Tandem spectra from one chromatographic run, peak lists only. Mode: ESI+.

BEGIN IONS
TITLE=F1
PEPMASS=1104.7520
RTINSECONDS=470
162.081 1
167.137 1
175.107 1
177.050 1
184.071 1
189.082 1
281.186 1
300.295 2
327.070 1
327.230 1
335.217 1
371.223 1
506.329 1
510.200 1
543.357 2
567.365 1
577.510 1
614.448 1
616.459 1
639.284 2
649.404 1
667.407 1
680.661 5
681.659 2
682.637 6
683.639 5
684.653 2
723.429 1
758.517 8
759.512 2
760.523 2
762.515 1
944.631 1
945.657 1
1100.695 1
1104.753 100
END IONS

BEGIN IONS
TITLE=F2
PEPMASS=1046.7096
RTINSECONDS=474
121.101 3
140.069 3
165.095 3
177.165 2
202.156 3
217.114 4
229.132 3
243.141 2
257.083 4
271.158 2
277.068 2
283.175 3
293.211 3
325.172 2
341.135 5
353.241 2
355.196 2
369.166 3
394.304 2
399.922 2
409.195 2
481.251 2
491.261 2
509.246 3
519.150 2
529.095 3
563.369 3
586.398 2
593.311 3
744.490 7
745.498 4
762.497 3
789.515 2
878.488 3
904.439 2
1046.714 100
END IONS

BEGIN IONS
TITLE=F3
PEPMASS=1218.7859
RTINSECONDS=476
174.946 1
184.072 1
186.126 1
194.193 1
218.927 1
338.961 1
340.125 1
343.216 1
349.210 1
363.198 1
366.042 1
368.249 1
400.062 1
454.302 1
510.332 1
511.327 1
575.393 1
581.373 1
661.301 1
669.412 1
715.426 1
744.486 6
745.495 4
746.508 1
758.578 1
781.461 1
781.566 1
806.552 1
808.583 1
836.556 1
837.550 1
972.630 2
973.643 1
1158.805 1
1215.782 1
1218.787 100
END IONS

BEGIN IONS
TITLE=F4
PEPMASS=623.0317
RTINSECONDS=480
125.992 4
289.942 6
290.925 4
291.938 4
331.954 14
333.949 6
351.960 10
352.944 4
353.953 4
373.961 4
393.970 22
395.966 4
413.975 17
415.973 14
455.987 20
457.981 8
475.993 25
477.987 37
478.983 4
540.006 100
541.008 12
558.017 36
559.023 4
620.707 5
623.032 96
END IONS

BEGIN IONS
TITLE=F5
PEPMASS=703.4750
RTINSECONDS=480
139.034 21
153.052 17
195.099 31
207.099 20
209.114 19
211.057 52
221.109 18
223.131 48
247.126 24
263.123 19
265.249 17
267.127 18
295.147 24
303.152 27
311.148 33
323.142 22
335.140 20
335.214 45
351.179 26
373.229 17
391.236 29
418.268 22
433.257 18
445.258 45
463.271 100
475.261 25
487.266 66
488.269 25
502.360 63
519.320 18
527.295 30
557.340 24
575.347 27
597.371 36
615.385 60
616.399 25
END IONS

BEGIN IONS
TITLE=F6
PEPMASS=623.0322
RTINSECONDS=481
269.938 3
287.947 5
289.943 5
311.946 4
329.957 4
331.954 11
351.960 7
353.958 4
393.970 22
395.962 4
413.976 15
415.972 15
455.987 18
457.986 5
475.993 20
477.989 37
478.982 4
540.005 100
541.009 12
558.016 28
559.022 4
620.707 4
623.032 91
END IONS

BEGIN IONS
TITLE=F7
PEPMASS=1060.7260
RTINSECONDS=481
758.516 5
759.516 2
760.514 1
944.621 1
1058.685 1
1060.726 100
END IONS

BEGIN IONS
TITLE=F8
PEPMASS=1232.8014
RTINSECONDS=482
467.327 1
468.317 1
524.340 1
758.515 9
759.520 3
760.537 1
986.658 2
987.648 2
1230.791 1
1232.804 100
END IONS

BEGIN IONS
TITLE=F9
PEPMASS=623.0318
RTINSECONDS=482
125.993 4
269.939 3
287.948 4
289.943 6
311.946 3
329.957 4
331.952 11
351.958 11
353.955 3
373.965 3
393.970 20
413.977 13
415.971 16
455.986 20
457.982 5
475.992 19
476.995 3
477.990 35
478.989 4
540.005 92
541.010 11
558.017 30
559.019 5
620.703 4
623.032 100
END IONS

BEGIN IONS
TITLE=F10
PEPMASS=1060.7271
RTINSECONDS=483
125.135 3
148.117 2
149.061 3
162.073 4
184.075 4
191.894 3
200.854 3
227.107 2
230.093 3
255.171 4
263.199 3
296.086 3
319.153 3
324.245 3
367.237 3
369.254 2
374.237 3
397.263 3
398.351 4
410.143 3
418.218 3
439.210 3
556.312 3
576.338 3
602.403 3
611.363 3
623.292 2
638.609 2
669.868 3
725.438 3
737.420 3
758.530 6
759.517 10
853.493 3
1058.704 3
1060.727 100
END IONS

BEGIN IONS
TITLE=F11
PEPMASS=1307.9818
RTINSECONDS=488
451.317 100
452.319 29
453.326 5
469.328 22
470.329 6
879.648 5
880.653 3
END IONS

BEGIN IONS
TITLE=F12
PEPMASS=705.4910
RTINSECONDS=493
139.039 7
207.098 28
209.111 8
211.056 14
223.130 15
263.125 42
303.155 11
317.210 8
319.225 8
335.146 19
335.219 20
391.244 12
405.221 8
423.234 22
435.232 13
445.254 20
446.262 11
447.270 9
457.257 7
463.265 100
464.269 25
475.264 16
487.265 95
488.269 27
489.268 8
557.346 30
558.349 9
559.362 9
575.356 66
576.361 20
577.370 21
599.393 9
617.400 42
618.408 17
703.474 8
705.488 13
END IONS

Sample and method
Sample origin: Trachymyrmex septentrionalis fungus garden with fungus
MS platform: maXis
Sample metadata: extract: dichloromethane-methanol 2:1; strain: JKS1884; method: C18 reverse phase, ESI positive, maXis Q-TOF; material: fungus garden
Study: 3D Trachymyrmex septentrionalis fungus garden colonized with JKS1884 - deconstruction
